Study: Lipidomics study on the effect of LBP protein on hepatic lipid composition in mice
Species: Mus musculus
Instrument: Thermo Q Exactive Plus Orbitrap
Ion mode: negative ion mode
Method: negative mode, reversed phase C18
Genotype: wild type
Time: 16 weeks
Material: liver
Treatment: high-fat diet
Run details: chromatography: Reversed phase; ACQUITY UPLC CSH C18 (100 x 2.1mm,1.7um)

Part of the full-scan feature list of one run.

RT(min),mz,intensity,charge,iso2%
20.64,870.7989,2.4e5,-,-
20.64,758.8620,1.5e5,-,-
20.64,747.8320,1.1e5,-,-
20.64,1080.7782,1.1e5,-,-
20.64,911.7996,1.0e5,-,-
20.64,758.8256,9.3e4,-,-
20.64,250.9627,8.5e4,-,-
20.64,988.7886,8.0e4,-,-
20.64,698.8655,8.0e4,-,-
20.64,979.7903,6.2e4,-,-
20.64,215.8358,5.5e4,-,-
20.64,799.8137,5.4e4,-,-
20.64,1032.7850,5.4e4,-,-
20.64,832.8301,5.1e4,-,-
20.64,676.8745,5.0e4,-,-
20.64,812.8462,4.9e4,-,-
20.66,866.7963,2.6e5,1,22
20.66,317.9490,2.4e5,-,-
20.66,332.9197,2.2e5,-,-
20.66,730.8220,2.2e5,-,-
20.66,1012.7921,1.7e5,-,-
20.66,776.8126,1.5e5,-,-
20.66,990.7999,1.4e5,-,-
20.66,828.8235,1.0e5,-,-
20.66,318.9501,1.0e5,-,-
20.66,838.8474,9.9e4,-,-
20.66,896.8106,9.5e4,-,-
20.66,1058.7866,9.1e4,-,-
20.66,834.8389,8.6e4,-,-
20.66,951.7899,8.1e4,-,-
20.66,690.8747,7.4e4,-,-
20.66,732.8561,6.8e4,-,-
20.66,343.9925,6.4e4,-,-
20.66,1126.7742,6.1e4,-,-
20.66,771.8631,5.0e4,-,-
20.66,637.8335,4.9e4,-,-
20.69,458.8771,2.5e5,-,-
20.69,662.8357,2.1e5,-,-
20.69,702.8740,2.0e5,-,-
20.69,1002.7706,1.4e5,-,-
20.69,760.8371,1.3e5,1,36
20.69,766.8515,1.1e5,-,-
20.69,950.7586,1.1e5,-,-
20.69,1074.7602,1.0e5,-,-
20.69,674.8579,9.5e4,-,-
20.69,916.7940,9.2e4,-,-
20.69,826.8495,9.1e4,-,-
20.69,920.8011,7.6e4,-,-
20.69,838.7833,7.5e4,-,-
20.69,797.8339,7.2e4,-,-
20.69,800.8066,6.9e4,-,-
20.69,228.9618,6.4e4,-,-
20.69,296.9487,5.7e4,-,-
20.69,324.9060,5.7e4,-,-
20.69,721.8610,5.2e4,-,-
20.69,1007.7783,5.1e4,-,-
20.69,788.7803,4.9e4,-,-
20.69,630.8811,4.6e4,-,-
20.71,390.8892,2.7e5,-,-
20.71,594.8514,2.6e5,-,-
20.71,798.8093,2.5e5,-,-
20.71,634.8871,2.4e5,1,-
20.71,934.7844,2.3e5,-,-
20.71,938.7866,1.8e5,-,-
20.71,814.7849,1.2e5,-,-
20.71,818.7863,1.1e5,-,-
20.71,583.8811,1.1e5,-,-
20.71,882.7725,1.0e5,-,-
20.71,1018.7457,9.1e4,-,-
20.71,531.8652,8.5e4,-,-
20.71,608.8883,7.3e4,-,-
20.71,568.8989,6.1e4,-,-
20.71,484.8672,5.8e4,-,-
20.71,215.9858,5.2e4,-,-
20.71,744.8603,4.9e4,-,-
20.71,500.9106,4.6e4,-,-
20.73,614.8238,1.4e5,-,-
20.73,750.7991,1.3e5,-,-
20.73,624.8638,1.2e5,-,-
20.73,735.8290,9.2e4,-,-
20.73,996.7576,7.9e4,-,-
20.73,360.9719,4.9e4,-,-
20.75,472.9136,8.7e4,-,-
20.75,538.8796,8.1e4,-,-
20.75,944.7431,8.0e4,-,-
20.75,668.8390,7.2e4,-,-
20.75,723.8141,7.2e4,-,-
20.75,494.6143,7.2e4,-,-
20.75,980.7748,6.8e4,-,-
20.77,526.8650,2.2e5,-,-
20.77,640.8370,1.6e5,-,-
20.77,556.8768,1.4e5,-,-
20.77,792.7904,1.1e5,-,-
20.77,620.8426,1.1e5,-,-
20.77,599.8531,7.8e4,-,-
20.77,552.8549,7.7e4,-,-
20.77,600.8518,7.3e4,-,-
20.77,822.8073,6.4e4,-,-
20.77,880.7566,6.3e4,-,-
20.77,406.8633,5.3e4,-,-
